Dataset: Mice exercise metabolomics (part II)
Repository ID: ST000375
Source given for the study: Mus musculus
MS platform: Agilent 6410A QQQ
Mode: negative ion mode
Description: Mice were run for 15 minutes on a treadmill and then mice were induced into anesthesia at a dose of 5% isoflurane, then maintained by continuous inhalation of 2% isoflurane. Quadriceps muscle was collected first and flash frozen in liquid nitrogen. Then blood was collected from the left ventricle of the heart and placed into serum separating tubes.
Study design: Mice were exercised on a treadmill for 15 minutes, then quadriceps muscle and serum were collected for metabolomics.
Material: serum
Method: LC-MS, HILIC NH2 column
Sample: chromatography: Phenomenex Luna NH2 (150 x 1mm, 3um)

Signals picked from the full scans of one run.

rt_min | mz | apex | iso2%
24.81 | 257.933 | 2.4e3 | -
24.81 | 310.907 | 2.4e3 | -
24.83 | 172.965 | 2.5e4 | -
24.83 | 232.931 | 2.2e4 | -
24.83 | 154.954 | 1.4e4 | -
24.83 | 136.944 | 3.9e3 | -
24.86 | 286.919 | 1.3e4 | -
24.86 | 255.240 | 3.3e3 | -
24.88 | 257.928 | 2.8e3 | -
24.90 | 208.942 | 1.7e4 | -
24.90 | 207.077 | 9.3e3 | -
24.91 | 174.959 | 2.6e3 | -
24.95 | 233.927 | 3.4e3 | -
24.95 | 310.907 | 2.4e3 | -
24.98 | 258.925 | 1.0e4 | -
25.06 | 336.902 | 8.3e3 | -
25.10 | 232.929 | 2.2e4 | -
25.10 | 287.915 | 2.3e3 | -
25.11 | 292.895 | 3.7e3 | -
25.13 | 255.238 | 3.4e3 | -
25.13 | 287.918 | 2.3e3 | -
25.15 | 233.928 | 3.7e3 | -
25.20 | 364.892 | 2.8e3 | -
25.26 | 288.917 | 6.0e3 | -
25.30 | 119.035 | 2.6e3 | -
25.30 | 364.894 | 2.6e3 | -
25.31 | 136.940 | 4.3e3 | -
25.33 | 288.913 | 5.9e3 | 14
25.33 | 174.960 | 3.2e3 | -
25.33 | 337.902 | 2.4e3 | -
25.35 | 172.962 | 2.8e4 | -
25.35 | 173.962 | 3.3e3 | -
25.35 | 249.040 | 2.5e3 | -
25.46 | 207.074 | 9.2e3 | -
25.46 | 247.045 | 5.9e3 | -
25.48 | 175.047 | 1.5e4 | -
25.55 | 176.050 | 2.3e3 | -
25.60 | 154.951 | 1.5e4 | -
25.60 | 286.916 | 1.3e4 | -
25.61 | 208.939 | 1.7e4 | -
25.61 | 310.906 | 2.6e3 | -
25.65 | 136.942 | 4.2e3 | -
25.66 | 174.962 | 2.7e3 | -
25.75 | 286.920 | 1.1e4 | -
25.75 | 312.915 | 5.5e3 | -
25.75 | 364.897 | 2.6e3 | -
25.78 | 154.953 | 1.5e4 | -
25.78 | 257.929 | 3.0e3 | -
25.80 | 288.917 | 5.7e3 | -
25.81 | 292.899 | 3.0e3 | -
25.88 | 174.960 | 2.9e3 | -
25.88 | 249.041 | 2.4e3 | -
25.90 | 208.938 | 1.7e4 | -
25.95 | 336.903 | 7.9e3 | -
25.96 | 292.896 | 3.7e3 | -
25.98 | 314.911 | 2.6e3 | -
26.00 | 233.930 | 3.7e3 | -
26.00 | 364.893 | 2.8e3 | 44
26.00 | 257.930 | 2.7e3 | -
26.01 | 288.914 | 6.0e3 | -
26.05 | 119.033 | 2.6e3 | -
26.10 | 173.962 | 3.2e3 | -
26.10 | 234.926 | 2.8e3 | -
26.20 | 312.912 | 5.5e3 | -
26.20 | 330.927 | 3.3e3 | -
26.20 | 364.897 | 2.4e3 | -
26.23 | 255.238 | 3.0e3 | -
26.25 | 257.933 | 2.6e3 | -
26.26 | 232.929 | 2.1e4 | -
26.28 | 966.001 | 8.4e3 | -
26.36 | 258.926 | 9.1e3 | -
26.36 | 174.960 | 2.9e3 | -
26.38 | 336.904 | 7.3e3 | -
26.38 | 257.929 | 2.4e3 | -
26.51 | 173.962 | 3.2e3 | -
26.56 | 247.046 | 6.5e3 | -
26.58 | 286.917 | 1.3e4 | -
26.58 | 209.939 | 2.4e3 | -
26.60 | 330.923 | 4.1e3 | -
26.60 | 249.045 | 3.2e3 | -
26.68 | 330.930 | 3.9e3 | -
26.71 | 233.931 | 3.7e3 | -
26.71 | 234.929 | 3.6e3 | -
26.71 | 174.963 | 3.2e3 | -
26.73 | 312.915 | 4.6e3 | -
26.73 | 330.926 | 3.2e3 | -
26.75 | 173.964 | 3.6e3 | -
26.76 | 136.943 | 4.9e3 | -
26.78 | 232.931 | 2.1e4 | -
26.78 | 154.954 | 1.7e4 | -
26.78 | 292.898 | 3.5e3 | -
26.80 | 172.965 | 3.2e4 | -
26.85 | 258.928 | 6.6e3 | -
26.90 | 433.301 | 3.6e3 | -
26.91 | 287.918 | 2.7e3 | -
26.93 | 235.188 | 3.0e3 | -
26.95 | 503.283 | 3.1e3 | -
26.95 | 297.830 | 2.5e3 | -
26.96 | 257.825 | 2.8e3 | -
26.98 | 487.289 | 4.7e3 | -
26.98 | 249.042 | 4.5e3 | -
26.98 | 489.285 | 2.7e3 | -
27.00 | 210.939 | 9.8e3 | -
27.03 | 255.239 | 8.8e3 | -
27.03 | 227.210 | 3.1e3 | -
27.03 | 285.107 | 2.8e3 | -
27.05 | 255.242 | 8.4e3 | -
27.05 | 265.156 | 4.9e3 | -
27.05 | 119.032 | 3.3e3 | -
27.06 | 208.941 | 2.2e4 | -
27.06 | 249.038 | 5.6e3 | -
27.06 | 227.207 | 2.5e3 | -
27.08 | 248.979 | 2.7e4 | -
27.08 | 257.828 | 2.7e3 | -
27.11 | 283.270 | 4.0e3 | -
27.15 | 283.273 | 3.5e3 | -
27.16 | 255.829 | 2.9e3 | -
27.18 | 209.941 | 2.7e3 | -
27.23 | 176.052 | 3.3e3 | -
27.31 | 249.044 | 5.0e3 | -
27.35 | 247.048 | 1.1e4 | -
27.36 | 364.895 | 2.8e3 | -
27.38 | 325.025 | 3.0e3 | -
27.40 | 255.240 | 5.4e3 | -
27.40 | 194.913 | 2.6e3 | -
27.45 | 175.050 | 2.5e4 | -
27.45 | 286.918 | 1.3e4 | -
27.48 | 980.017 | 6.1e4 | -
27.48 | 996.012 | 8.0e3 | -
27.48 | 956.976 | 4.7e3 | -
27.55 | 257.831 | 2.4e3 | -
27.55 | 209.946 | 2.4e3 | -
27.56 | 208.946 | 2.0e4 | -
27.56 | 207.081 | 1.4e4 | -
27.56 | 286.924 | 1.1e4 | -
27.56 | 247.053 | 1.1e4 | 39
27.56 | 258.933 | 4.1e3 | -
27.56 | 312.914 | 2.7e3 | -
27.56 | 136.947 | 2.6e3 | -
27.56 | 364.900 | 2.6e3 | -
27.58 | 172.968 | 1.6e4 | -
27.60 | 285.113 | 2.5e3 | -
27.61 | 175.054 | 2.3e4 | -
27.65 | 232.930 | 1.9e4 | -
27.66 | 208.940 | 2.0e4 | -
27.66 | 292.897 | 2.4e3 | -
27.68 | 283.270 | 3.1e3 | -
27.68 | 364.894 | 2.5e3 | -
27.70 | 258.928 | 3.6e3 | -
27.73 | 288.914 | 6.5e3 | -
27.73 | 136.943 | 2.5e3 | -
27.80 | 325.026 | 2.3e3 | -
27.85 | 210.939 | 8.1e3 | -
27.85 | 261.063 | 3.3e3 | -
27.86 | 233.930 | 3.2e3 | -
27.90 | 285.106 | 3.1e3 | -
27.91 | 286.917 | 1.2e4 | -
27.95 | 234.927 | 2.7e3 | -
27.96 | 157.129 | 2.8e3 | -
28.05 | 336.903 | 2.7e3 | -
28.06 | 207.074 | 1.6e4 | -
28.10 | 175.049 | 2.4e4 | -
28.18 | 209.939 | 2.6e3 | -
28.20 | 232.930 | 1.6e4 | -
28.21 | 261.063 | 3.4e3 | -
28.21 | 176.053 | 3.2e3 | -
28.23 | 312.913 | 3.0e3 | -
28.35 | 233.930 | 2.6e3 | -
28.41 | 258.926 | 3.5e3 | -
28.45 | 249.044 | 4.9e3 | -
28.51 | 248.980 | 3.5e3 | -
28.53 | 325.024 | 2.4e3 | -
28.56 | 194.912 | 3.3e3 | -
28.70 | 285.105 | 3.7e3 | -
28.75 | 208.077 | 2.7e3 | -
28.78 | 283.269 | 3.7e3 | -
28.85 | 134.899 | 2.5e3 | -
28.88 | 234.927 | 2.6e3 | -
28.93 | 255.238 | 7.2e3 | -
28.96 | 176.050 | 3.6e3 | -
29.00 | 261.062 | 3.3e3 | -
29.03 | 285.106 | 3.4e3 | -
29.16 | 285.104 | 3.7e3 | -
29.16 | 157.127 | 2.7e3 | -
29.43 | 194.910 | 3.2e3 | -
29.43 | 208.076 | 2.7e3 | -
29.48 | 207.075 | 1.8e4 | -
29.56 | 154.951 | 5.5e3 | -
29.58 | 172.961 | 1.0e4 | -
29.58 | 285.103 | 3.6e3 | -
29.61 | 232.927 | 1.2e4 | -
29.63 | 261.061 | 4.0e3 | -
29.71 | 157.126 | 2.7e3 | -
29.75 | 247.047 | 1.2e4 | -
29.75 | 261.062 | 3.6e3 | -
29.76 | 176.049 | 3.7e3 | -
29.85 | 193.056 | 2.9e3 | -
29.88 | 249.041 | 5.9e3 | -
29.95 | 208.940 | 1.5e4 | -
29.95 | 417.076 | 2.3e3 | -
29.96 | 193.059 | 2.8e3 | -
30.00 | 247.049 | 1.3e4 | -
30.01 | 261.065 | 3.8e3 | -
30.13 | 261.060 | 3.9e3 | -
30.14 | 247.046 | 1.4e4 | -
30.14 | 208.937 | 1.3e4 | -
30.23 | 175.046 | 2.5e4 | -
30.24 | 312.912 | 2.3e3 | -
30.29 | 232.929 | 1.1e4 | -
30.31 | 286.916 | 7.8e3 | -
30.31 | 154.951 | 4.7e3 | -
30.33 | 288.915 | 3.6e3 | -
30.36 | 176.049 | 3.6e3 | -
30.43 | 175.047 | 2.6e4 | -
30.49 | 193.059 | 2.7e3 | -
30.64 | 207.073 | 1.8e4 | -
30.64 | 261.061 | 4.2e3 | -
30.69 | 172.961 | 9.5e3 | -
30.74 | 288.914 | 3.7e3 | -
30.84 | 249.041 | 6.0e3 | -
30.94 | 285.105 | 3.9e3 | -
31.13 | 208.938 | 1.4e4 | -
31.14 | 208.075 | 2.9e3 | -
31.19 | 283.268 | 4.0e3 | -
31.28 | 248.049 | 2.4e3 | -
31.33 | 157.130 | 2.6e3 | -
31.34 | 157.127 | 3.0e3 | -
31.54 | 288.912 | 3.7e3 | -
31.63 | 154.950 | 4.1e3 | -
32.04 | 207.072 | 1.8e4 | -
32.08 | 286.915 | 7.4e3 | -
32.24 | 258.924 | 2.9e3 | -
32.36 | 193.057 | 2.7e3 | -
32.46 | 208.074 | 2.7e3 | -
32.63 | 232.928 | 9.9e3 | -
32.63 | 157.127 | 3.3e3 | -
32.74 | 285.104 | 4.3e3 | -
32.93 | 193.056 | 2.6e3 | -
33.06 | 325.023 | 2.6e3 | -
33.26 | 247.045 | 1.6e4 | -
33.58 | 255.236 | 7.9e3 | -
33.58 | 208.074 | 2.7e3 | -
33.68 | 249.040 | 6.9e3 | -
33.71 | 248.047 | 2.4e3 | -
33.76 | 157.126 | 3.3e3 | -
33.79 | 193.057 | 3.3e3 | -
33.89 | 982.016 | 3.2e3 | -
33.94 | 134.897 | 2.3e3 | -
33.96 | 957.970 | 8.6e3 | -
33.96 | 157.124 | 3.0e3 | -
34.01 | 261.060 | 4.4e3 | -
34.01 | 119.034 | 3.6e3 | -
34.03 | 283.267 | 4.0e3 | -
34.08 | 996.011 | 9.7e3 | -
34.09 | 956.975 | 5.4e3 | -
34.11 | 172.959 | 6.8e3 | -
34.13 | 967.000 | 2.7e3 | -
34.24 | 981.019 | 1.3e4 | -
34.24 | 966.001 | 6.3e3 | -
34.26 | 248.976 | 7.4e3 | -
34.28 | 175.045 | 2.3e4 | -
34.29 | 980.017 | 6.0e4 | -
34.29 | 955.973 | 2.5e4 | -
34.31 | 805.987 | 5.4e3 | -
34.31 | 982.997 | 2.7e3 | -
34.31 | 997.014 | 2.6e3 | -
34.36 | 207.080 | 1.6e4 | 7
34.36 | 232.935 | 8.8e3 | -
34.36 | 283.275 | 3.4e3 | -
34.36 | 157.133 | 2.5e3 | -
34.38 | 247.052 | 1.7e4 | -
34.38 | 248.983 | 6.8e3 | -
34.38 | 255.244 | 6.7e3 | -
34.38 | 286.922 | 5.0e3 | -
34.38 | 154.957 | 3.2e3 | -
34.38 | 193.064 | 2.6e3 | -
34.39 | 210.943 | 5.0e3 | -
34.48 | 193.057 | 2.9e3 | -
34.54 | 248.045 | 2.4e3 | -
34.59 | 176.048 | 2.7e3 | -
